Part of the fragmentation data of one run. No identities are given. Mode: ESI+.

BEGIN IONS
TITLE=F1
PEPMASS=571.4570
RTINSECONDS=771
165.0901 100
571.4566 13
137.0972 12
166.0915 10
109.0988 9
177.0898 6
135.1166 6
107.0840 6
165.0617 6
569.4228 5
284.2907 5
257.1616 5
189.1629 5
119.0917 5
166.0628 4
END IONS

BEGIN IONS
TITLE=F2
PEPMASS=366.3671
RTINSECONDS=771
284.2937 100
285.2922 17
102.0942 7
148.0755 6
364.3616 6
181.0824 5
END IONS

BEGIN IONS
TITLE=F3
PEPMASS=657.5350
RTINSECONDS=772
357.2756 100
358.2829 33
261.1808 14
265.2444 12
121.1026 12
243.2117 12
135.1142 10
247.1675 10
237.1043 10
249.1811 9
203.1792 8
177.1663 8
227.2009 8
201.1608 8
215.1822 8
299.2626 8
107.0832 8
167.1398 7
655.4689 7
111.0811 7
149.1260 7
295.1517 7
END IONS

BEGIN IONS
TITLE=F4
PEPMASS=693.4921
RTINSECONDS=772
321.2367 100
395.2615 52
691.4964 50
553.5417 40
163.1143 38
209.0807 36
436.2858 36
365.2213 35
223.0910 35
221.1088 33
183.1172 33
319.2421 30
221.1540 29
190.9036 28
560.4830 28
END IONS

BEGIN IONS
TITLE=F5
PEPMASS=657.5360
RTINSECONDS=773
357.2773 100
358.2795 27
261.1828 14
215.1789 14
147.1177 9
247.2386 8
265.2490 8
135.1166 7
189.1626 7
181.1206 6
109.1000 6
283.2612 6
247.1665 6
121.0998 5
163.1454 5
201.1631 5
195.1339 5
175.1477 5
229.1891 5
133.0992 4
161.1339 4
339.2713 4
END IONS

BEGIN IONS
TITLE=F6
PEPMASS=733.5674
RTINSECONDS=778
357.2764 100
134.9788 28
358.2793 25
621.4815 24
359.2924 24
184.0721 14
731.4612 14
599.4982 14
135.1163 13
181.1234 10
203.1781 8
249.1832 8
161.1359 7
622.4940 7
261.1874 7
221.1543 6
339.2645 6
81.0680 6
195.1284 6
243.2124 6
163.1449 5
185.1334 5
END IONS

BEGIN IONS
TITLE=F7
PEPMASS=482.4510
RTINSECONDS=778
264.2675 100
265.2725 28
236.2374 27
252.2713 23
208.2047 20
196.2048 12
282.2755 12
237.2439 9
283.2653 7
224.2391 6
93.0674 5
247.2099 5
256.2636 5
82.0617 5
228.2343 4
287.2339 4
166.0584 4
226.2161 4
254.2402 4
139.0339 4
209.1503 4
227.1796 4
END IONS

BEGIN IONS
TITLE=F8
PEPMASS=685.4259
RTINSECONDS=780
685.4351 100
575.5018 60
573.4883 33
576.5189 23
95.0829 20
263.2362 19
169.0259 17
508.5115 17
121.1036 17
261.2217 16
195.0031 16
337.2605 14
571.4640 14
245.2297 14
109.0984 12
313.2608 11
135.1150 9
284.2915 9
574.4880 9
572.4571 8
285.2952 8
355.2606 8
END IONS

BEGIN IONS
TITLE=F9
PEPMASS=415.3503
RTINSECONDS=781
151.0733 100
177.0914 56
191.1069 26
205.1205 17
152.0785 11
119.0847 10
149.0954 9
178.0877 9
123.0838 7
165.0921 7
219.1374 6
176.0840 6
396.2846 6
179.1047 5
187.1092 5
247.9189 5
117.0709 4
121.1032 4
END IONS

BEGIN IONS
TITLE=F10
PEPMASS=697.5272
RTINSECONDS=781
695.5179 100
397.2739 84
323.2543 79
321.2405 65
573.4846 45
324.2551 19
190.9045 18
95.0810 17
398.2677 17
135.1124 16
313.2741 16
574.4832 15
161.1315 14
183.0399 14
335.2646 13
111.1199 12
571.4692 11
317.2464 11
311.2917 10
159.1152 10
233.1706 10
264.2713 10
END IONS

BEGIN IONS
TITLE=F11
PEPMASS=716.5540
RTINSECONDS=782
264.2679 100
252.2650 19
518.5006 13
265.2691 13
282.2760 12
184.0744 10
713.5014 10
519.4883 8
272.2564 8
123.0443 7
175.1470 7
184.8884 7
536.4963 7
414.2930 6
239.2384 6
283.2778 6
97.0262 6
419.2526 6
149.1259 5
308.2959 5
379.1961 5
574.5175 5
END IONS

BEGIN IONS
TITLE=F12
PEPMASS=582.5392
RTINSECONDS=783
264.2681 100
282.2803 30
265.2707 19
252.2688 16
558.0095 15
153.1272 8
193.0834 6
266.2690 6
237.1442 4
135.1167 4
191.1443 4
268.0671 4
149.1236 4
END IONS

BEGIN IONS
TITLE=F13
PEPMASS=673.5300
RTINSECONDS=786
357.2787 100
299.2590 31
358.2841 18
253.2538 18
245.2284 18
281.2460 14
263.2369 13
135.1129 13
300.2595 12
355.2580 12
261.1830 11
141.1261 10
229.1931 9
357.2051 9
153.1640 9
201.1593 9
247.1670 9
339.2693 8
671.4670 8
193.1177 8
221.1530 8
275.2047 8
END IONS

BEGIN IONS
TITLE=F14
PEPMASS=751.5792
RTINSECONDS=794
357.2769 100
358.2804 22
647.4218 21
339.2675 16
321.2582 15
359.2859 11
648.4256 9
209.1563 7
355.2720 6
649.4291 6
173.1091 6
195.1389 6
215.1751 6
189.1622 6
622.4971 6
748.4929 5
175.1362 5
340.2726 5
119.0853 5
195.0968 5
285.1232 5
710.3903 5
END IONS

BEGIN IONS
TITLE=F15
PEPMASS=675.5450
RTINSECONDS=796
357.2785 100
358.2808 24
339.2670 13
265.2518 11
247.1704 10
215.1790 8
283.2616 8
261.1852 8
149.1310 7
163.1467 7
247.2422 7
135.1168 6
201.1630 6
221.1537 6
311.2726 6
275.1999 6
193.1221 5
195.1356 5
359.2854 4
321.2586 4
175.1482 4
229.1940 4
END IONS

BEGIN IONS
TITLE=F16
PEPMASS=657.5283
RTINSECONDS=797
357.2777 100
275.1978 21
201.1605 19
161.1308 16
215.1824 13
95.0868 11
101.0626 10
109.0953 9
195.1406 9
363.1745 9
189.1219 9
207.1387 8
121.1006 8
247.1681 8
137.0967 8
149.1355 8
263.2379 7
249.1793 7
358.2876 7
247.2202 7
248.1708 7
257.1871 7
END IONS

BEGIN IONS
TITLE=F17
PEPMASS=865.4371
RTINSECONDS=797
697.5392 100
698.5381 55
699.5480 11
697.4591 7
203.0596 4
697.4043 4
863.5466 3
293.1660 2
END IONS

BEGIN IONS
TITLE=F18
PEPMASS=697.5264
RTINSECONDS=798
323.2545 100
573.4858 58
414.3038 28
397.2651 24
324.2555 17
313.2753 16
340.2715 15
123.1153 15
415.3008 14
109.1015 13
261.2210 12
339.2628 10
125.0940 9
117.0943 9
574.4899 9
133.0995 8
335.2822 8
694.4748 8
119.0824 8
158.0847 8
322.2503 8
391.2594 7
END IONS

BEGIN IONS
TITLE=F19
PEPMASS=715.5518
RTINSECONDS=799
357.2770 100
359.2960 47
149.1311 21
195.1369 20
358.2844 19
600.5036 15
360.2945 14
247.1683 12
135.1139 11
203.1757 10
245.2223 10
235.1750 9
339.2711 9
151.1121 9
147.1134 9
221.1576 9
121.0992 9
217.1940 8
209.1505 8
163.1505 7
205.1607 6
323.2639 6
END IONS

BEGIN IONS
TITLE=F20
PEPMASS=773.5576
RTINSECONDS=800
415.2832 100
184.0725 67
357.2766 50
359.2964 40
599.4919 35
358.2733 29
771.5641 26
169.0245 26
416.2832 24
725.4651 21
355.1833 21
192.1427 20
341.2677 20
329.2535 19
END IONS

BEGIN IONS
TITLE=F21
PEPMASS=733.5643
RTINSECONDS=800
357.2785 100
359.2934 40
358.2822 31
149.1311 13
339.2646 12
195.1365 11
163.1475 11
221.1534 11
360.2967 11
135.1154 9
621.4834 9
203.1798 8
341.2828 8
263.1998 8
209.1527 8
275.1975 7
134.9805 7
181.1212 7
215.1780 7
243.2142 6
321.2581 6
177.1646 6
END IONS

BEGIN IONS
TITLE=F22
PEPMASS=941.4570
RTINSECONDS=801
773.5717 100
774.5695 43
775.5759 14
896.4750 8
895.4759 7
776.5969 5
415.2869 4
190.9027 3
775.4957 3
END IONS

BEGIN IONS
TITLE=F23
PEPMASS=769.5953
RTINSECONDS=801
357.2777 100
359.2950 34
358.2847 15
715.5708 12
415.2791 11
360.2950 10
599.5031 9
341.2870 6
184.0706 6
245.2270 6
197.0804 6
149.1323 5
339.2663 5
117.0925 5
247.1681 5
135.1177 5
375.2856 4
115.0775 4
259.2032 4
716.5538 4
717.5701 4
189.1586 4
END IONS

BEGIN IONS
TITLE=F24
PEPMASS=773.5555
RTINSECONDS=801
415.2812 100
184.0733 48
359.2849 30
358.2761 27
357.2840 26
600.5079 21
416.2861 21
599.4995 20
205.1602 18
253.0987 14
279.2386 14
771.5333 13
175.1514 12
389.2412 11
119.0841 10
187.1488 10
263.2407 10
277.1061 10
769.5525 10
109.0992 10
467.3197 10
606.4736 10
END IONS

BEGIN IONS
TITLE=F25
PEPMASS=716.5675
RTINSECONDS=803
416.3145 100
341.2836 51
357.2772 44
359.2929 38
323.2735 36
417.3180 30
342.2853 17
149.1310 15
324.2765 13
358.2837 12
163.1445 11
252.1579 11
175.1469 10
217.1941 9
135.1155 9
221.1514 9
203.1780 9
360.3003 9
177.1269 9
195.1365 8
161.1296 8
109.0998 8
END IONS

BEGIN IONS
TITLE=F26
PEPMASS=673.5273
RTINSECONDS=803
357.2780 100
299.2589 65
358.2800 33
281.2471 27
253.2531 21
263.2384 18
339.2663 17
300.2595 15
311.2717 15
261.1833 13
201.1628 12
163.1446 11
109.0993 11
149.1307 11
247.1707 10
135.1165 10
245.2250 10
133.0995 9
321.2559 9
161.1282 9
147.1151 9
141.1246 8
END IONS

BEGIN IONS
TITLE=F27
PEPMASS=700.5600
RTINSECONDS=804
264.2678 100
265.2704 25
282.2773 15
573.4852 13
252.2675 13
697.5242 7
520.5035 6
502.5005 4
574.4911 4
261.2201 3
283.2815 3
266.2751 3
313.2697 3
575.5103 3
696.5252 2
521.5040 2
119.0859 2
149.1332 2
253.2698 2
522.5162 2
490.4956 2
121.0977 2
END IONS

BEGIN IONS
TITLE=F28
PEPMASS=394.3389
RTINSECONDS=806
134.0946 100
322.2516 54
323.2579 22
267.1158 21
352.3727 19
135.1000 19
268.1816 19
END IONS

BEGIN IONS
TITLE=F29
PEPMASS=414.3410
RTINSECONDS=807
151.0744 100
191.1066 30
150.0647 19
119.0862 15
152.0781 11
164.0841 10
414.3466 8
192.1082 7
135.0817 6
205.1262 5
210.0789 5
163.1439 4
147.1174 4
123.0791 4
223.1291 4
END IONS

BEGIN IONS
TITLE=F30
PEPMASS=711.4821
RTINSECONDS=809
599.5028 100
600.5035 44
597.4857 38
134.9802 31
263.2341 27
709.4794 22
598.4870 18
551.3291 17
416.3149 14
337.2808 14
323.2735 14
607.4009 13
576.5070 13
135.1129 12
495.2684 12
575.5034 11
169.0271 11
137.1324 11
341.2899 11
338.2737 11
245.2246 10
608.3935 10
END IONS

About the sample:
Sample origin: Homo sapiens and Solanum lycopersicum mixture
MS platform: maXis
Extract: 70/30 methanol/water, SPE Oasis HLB
Serum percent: 0
Material: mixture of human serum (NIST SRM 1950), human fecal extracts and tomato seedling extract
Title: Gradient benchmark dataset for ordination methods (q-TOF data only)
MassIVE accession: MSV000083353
